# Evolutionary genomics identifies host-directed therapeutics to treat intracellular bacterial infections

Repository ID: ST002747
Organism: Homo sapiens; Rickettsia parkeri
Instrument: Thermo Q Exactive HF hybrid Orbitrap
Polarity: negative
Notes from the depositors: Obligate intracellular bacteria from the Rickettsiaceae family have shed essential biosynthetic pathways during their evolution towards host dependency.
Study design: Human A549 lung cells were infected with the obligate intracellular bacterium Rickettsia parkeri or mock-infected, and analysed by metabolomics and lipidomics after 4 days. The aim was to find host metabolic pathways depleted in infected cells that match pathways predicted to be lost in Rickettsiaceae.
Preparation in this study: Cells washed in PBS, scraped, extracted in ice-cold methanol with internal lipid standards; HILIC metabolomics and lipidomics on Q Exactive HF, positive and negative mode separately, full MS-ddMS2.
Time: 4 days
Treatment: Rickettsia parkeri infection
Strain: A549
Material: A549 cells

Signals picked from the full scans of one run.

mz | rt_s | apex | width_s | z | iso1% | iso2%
916.7397 | 525 | 6.1e5 | 8 | 1 | 54 | -
1372.1286 | 525 | 2.4e5 | 5 | - | - | -
929.7432 | 525 | 2.1e5 | 6 | - | - | -
508.3757 | 525 | 1.8e5 | 4 | - | - | -
1444.9332 | 525 | 2.6e5 | 16 | - | - | -
943.7584 | 526 | 2.5e5 | 6 | - | - | -
903.7267 | 526 | 2.7e5 | 7 | - | - | -
928.7402 | 527 | 3.8e5 | 6 | - | - | -
945.7357 | 527 | 2.2e5 | 7 | - | - | -
876.7078 | 527 | 1.9e5 | 6 | 1 | 64 | -
942.7553 | 527 | 3.8e5 | 7 | - | - | -
890.7238 | 527 | 2.5e5 | 6 | - | - | -
1482.9273 | 528 | 3.1e5 | 7 | 1 | 64 | -
349.7383 | 528 | 2.6e5 | 7 | - | - | -
393.2847 | 528 | 2.1e5 | 20 | - | - | -
1504.9136 | 528 | 2.0e5 | 8 | - | - | -
698.4715 | 528 | 1.4e6 | 6 | 2 | 98 | -
301.7954 | 528 | 5.2e5 | 3 | - | - | -
1501.9311 | 528 | 4.6e5 | 6 | 1 | 84 | -
349.4875 | 528 | 3.1e5 | 7 | 2 | 41 | -
349.5011 | 528 | 2.2e5 | 7 | - | - | -
1398.7492 | 528 | 2.0e5 | 3 | - | - | -
1447.9607 | 529 | 1.6e6 | 11 | 1 | 91 | -
1435.8948 | 529 | 2.5e5 | 6 | 1 | 65 | 38
1399.1532 | 529 | 1.9e5 | 5 | - | - | -
1503.9322 | 530 | 1.8e5 | 7 | - | - | -
812.6552 | 531 | 1.5e6 | 6 | 1 | 58 | -
739.6526 | 531 | 2.0e5 | 10 | 1 | 35 | -
894.6558 | 532 | 2.1e5 | 9 | 1 | 81 | -
838.6708 | 532 | 8.9e5 | 7 | 1 | 47 | 16
712.4832 | 532 | 2.9e5 | 6 | - | - | -
301.7941 | 532 | 4.9e5 | 2 | - | - | -
711.6708 | 532 | 4.7e5 | 6 | 1 | 27 | -
814.6646 | 532 | 2.5e5 | 10 | - | - | -
1528.9533 | 532 | 2.3e5 | 7 | - | - | -
696.6528 | 533 | 5.9e5 | 5 | 1 | 56 | 14
686.6235 | 533 | 3.4e5 | 5 | 1 | 53 | -
1359.9336 | 534 | 1.7e6 | 6 | 1 | 76 | 37
710.6679 | 534 | 1.1e6 | 5 | - | - | -
367.2438 | 534 | 5.0e5 | 16 | - | - | -
